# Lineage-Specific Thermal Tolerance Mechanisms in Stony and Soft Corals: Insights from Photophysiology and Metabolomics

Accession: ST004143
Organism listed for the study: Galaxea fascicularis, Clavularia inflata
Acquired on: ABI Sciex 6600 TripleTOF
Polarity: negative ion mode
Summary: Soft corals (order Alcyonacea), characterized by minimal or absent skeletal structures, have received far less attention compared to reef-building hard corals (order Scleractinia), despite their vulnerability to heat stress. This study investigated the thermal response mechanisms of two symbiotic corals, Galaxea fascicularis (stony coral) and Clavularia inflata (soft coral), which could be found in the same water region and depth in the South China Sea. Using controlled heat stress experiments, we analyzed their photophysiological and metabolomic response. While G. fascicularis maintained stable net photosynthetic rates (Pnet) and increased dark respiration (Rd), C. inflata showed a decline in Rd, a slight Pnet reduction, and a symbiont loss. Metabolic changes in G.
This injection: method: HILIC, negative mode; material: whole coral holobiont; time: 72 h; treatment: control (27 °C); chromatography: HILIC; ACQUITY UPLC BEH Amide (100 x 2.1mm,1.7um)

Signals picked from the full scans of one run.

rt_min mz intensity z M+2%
2.94 626.342 3.8e3 - -
2.94 222.076 2.0e3 - -
2.95 492.342 3.2e4 1 16
2.95 325.199 1.9e4 1 -
2.95 501.282 1.9e4 - -
2.95 1047.514 1.3e4 - -
2.95 196.060 1.0e4 - -
2.95 552.304 6.6e3 - -
2.95 540.318 5.9e3 - -
2.95 1049.516 4.9e3 - -
2.95 655.400 4.6e3 - -
2.95 399.097 2.2e3 - -
2.95 835.366 1.8e3 - -
2.95 533.193 1.7e3 - -
2.96 669.493 2.8e4 1 -
2.96 258.061 1.5e4 - -
2.96 243.170 1.2e4 - -
2.96 138.055 1.1e4 - -
2.96 584.331 6.7e3 - -
2.96 580.307 6.6e3 - -
2.96 341.078 5.6e3 - -
2.96 1083.491 5.1e3 - -
2.96 1023.661 4.8e3 1 -
2.96 361.177 4.5e3 - -
2.96 609.163 3.8e3 - -
2.96 716.448 2.7e3 - -
2.96 664.234 2.3e3 - -
2.96 833.362 2.3e3 - -
2.96 1028.525 1.7e3 - -
2.97 214.071 1.0e4 - -
2.97 594.359 8.4e3 - -
2.97 182.044 7.1e3 - -
2.97 356.980 4.9e3 - -
2.97 195.976 4.6e3 - -
2.97 1180.763 4.4e3 1 -
2.97 1122.810 4.2e3 1 -
2.97 301.982 3.7e3 - -
2.97 354.984 3.7e3 - -
2.97 502.372 3.6e3 - -
2.97 142.973 3.0e3 - -
2.97 462.987 2.7e3 - -
2.97 303.978 2.6e3 - -
2.97 140.975 2.2e3 - -
2.97 869.550 2.0e3 - -
2.98 520.324 2.3e4 1 -
2.98 1007.489 1.2e4 - -
2.98 1009.495 1.1e4 1 -
2.98 576.282 1.0e4 - -
2.98 614.389 5.1e3 - -
2.98 1182.766 4.9e3 - -
2.98 999.658 4.3e3 - -
2.98 871.561 4.1e3 - -
2.98 907.529 3.9e3 - -
2.98 385.221 3.6e3 - -
2.98 976.471 2.8e3 - -
2.99 516.315 2.7e4 1 -
2.99 957.469 2.7e4 1 47
2.99 354.165 2.7e4 1 -
2.99 881.510 1.9e4 1 -
2.99 909.546 1.6e4 1 -
2.99 1048.520 6.5e3 - -
2.99 843.533 6.3e3 - -
2.99 529.309 5.5e3 - -
2.99 675.140 4.5e3 - -
2.99 1081.494 4.2e3 - -
2.99 427.289 3.5e3 - -
2.99 942.611 3.4e3 - -
2.99 645.155 3.2e3 - -
2.99 1023.511 2.8e3 - -
3.00 522.264 2.9e4 1 33
3.00 562.228 2.1e4 1 -
3.00 512.199 2.0e4 - -
3.00 574.209 2.0e4 1 65
3.00 959.540 1.8e4 1 -
3.00 987.570 1.8e4 1 58
3.00 556.304 1.7e4 - -
3.00 883.525 1.5e4 1 -
3.00 462.838 1.4e4 1 -
3.00 999.497 4.0e3 - -
3.00 359.124 3.7e3 - -
3.00 1026.522 3.1e3 - -
3.00 578.208 2.8e3 - -
3.00 538.247 2.6e3 - -
3.00 503.286 2.4e3 - -
3.02 556.216 2.6e4 1 -
3.02 927.612 2.6e4 1 -
3.02 1045.516 1.4e4 1 -
3.02 554.293 8.4e3 - -
3.02 985.558 7.5e3 - -
3.02 772.304 7.1e3 1 41
3.02 855.494 7.0e3 1 -
3.02 962.543 4.8e3 - -
3.02 857.509 4.6e3 - -
3.02 405.093 3.0e3 - -
3.02 148.007 2.8e3 - -
3.02 923.581 2.7e3 - -
3.02 629.461 2.4e3 - -
3.02 1079.478 2.2e3 - -
3.03 500.274 2.9e4 - -
3.03 899.583 2.2e4 1 -
3.03 474.340 1.9e4 1 -
3.03 987.668 1.1e4 1 -
3.03 404.181 9.7e3 - -
3.03 1055.465 9.6e3 - -
3.03 381.039 8.0e3 - -
3.03 1043.504 7.8e3 - -
3.03 520.252 7.5e3 - -
3.03 369.226 6.4e3 - -
3.03 373.114 6.1e3 - -
3.03 517.320 6.0e3 - -
3.03 460.828 4.7e3 - -
3.03 824.575 4.6e3 1 -
3.03 175.024 3.8e3 - -
3.03 986.658 3.3e3 - -
3.03 607.330 3.1e3 - -
3.03 953.668 2.7e3 - -
3.03 917.596 2.5e3 - -
3.03 1023.489 2.4e3 - -
3.03 468.105 2.1e3 - -
3.04 1017.482 2.4e4 1 69
3.04 460.279 1.3e4 1 -
3.04 319.004 9.6e3 - -
3.04 610.405 9.0e3 - -
3.04 274.038 8.4e3 - -
3.04 654.248 8.1e3 - -
3.04 329.122 7.9e3 - -
3.04 177.030 7.9e3 - -
3.04 149.035 7.8e3 - -
3.04 494.308 7.1e3 - -
3.04 1053.455 7.1e3 - -
3.04 836.539 5.7e3 1 -
3.04 137.035 4.5e3 - -
3.04 495.233 3.9e3 - -
3.04 453.274 3.5e3 - -
3.04 608.327 3.3e3 - -
3.04 536.370 3.0e3 - -
3.04 822.559 2.5e3 - -
3.04 300.038 2.3e3 - -
3.05 546.180 3.2e4 - -
3.05 252.063 2.8e4 1 21
3.05 548.378 2.6e4 1 -
3.05 534.198 2.2e4 - -
3.05 548.176 2.1e4 1 -
3.05 931.514 2.0e4 1 63
3.05 217.028 1.8e4 - -
3.05 283.092 1.6e4 - -
3.05 1029.431 1.6e4 - -
3.05 572.378 1.6e4 1 -
3.05 1025.439 1.5e4 1 -
3.05 246.137 1.3e4 - -
3.05 550.264 8.0e3 - -
3.05 557.314 7.4e3 - -
3.05 454.161 6.8e3 - -
3.05 925.639 6.1e3 - -
3.05 176.979 5.9e3 - -
3.05 957.624 4.7e3 - -
3.05 192.957 4.3e3 - -
3.05 498.254 4.1e3 - -
3.05 155.911 4.0e3 - -
3.05 757.313 3.4e3 - -
3.05 157.907 3.4e3 - -
3.05 284.106 3.3e3 - -
3.05 796.546 3.2e3 - -
3.05 653.257 2.7e3 - -
3.05 656.245 2.5e3 - -
3.05 282.112 2.4e3 - -
3.05 231.019 2.3e3 - -
3.06 353.117 2.3e4 - -
3.06 434.896 2.3e4 1 -
3.06 361.174 1.6e4 - -
3.06 134.894 1.2e4 - -
3.06 569.349 6.2e3 - -
3.06 590.149 6.0e3 - -
3.06 462.222 5.6e3 - -
3.06 579.297 4.4e3 - -
3.06 946.639 4.2e3 - -
3.06 360.159 4.0e3 - -
3.06 917.619 4.0e3 - -
3.06 973.686 3.6e3 - -
3.06 367.211 3.4e3 - -
3.06 477.270 3.3e3 - -
3.06 178.978 2.2e3 - -
3.07 518.276 3.0e4 - -
3.07 594.269 1.4e4 - -
3.07 602.341 4.3e3 - -
3.08 931.610 2.3e4 1 -
3.09 945.658 1.7e4 1 -
3.09 724.386 9.9e3 - -
3.09 434.264 9.7e3 - -
3.09 301.091 8.9e3 - -
3.09 600.324 7.8e3 1 -
3.09 687.506 7.3e3 - -
3.09 1091.750 6.2e3 - -
3.09 664.369 5.9e3 - -
3.09 139.984 5.6e3 - -
3.09 522.385 4.6e3 - -
3.09 514.280 3.9e3 - -
3.09 224.032 3.8e3 - -
3.09 391.030 2.8e3 - -
3.09 228.005 2.6e3 - -
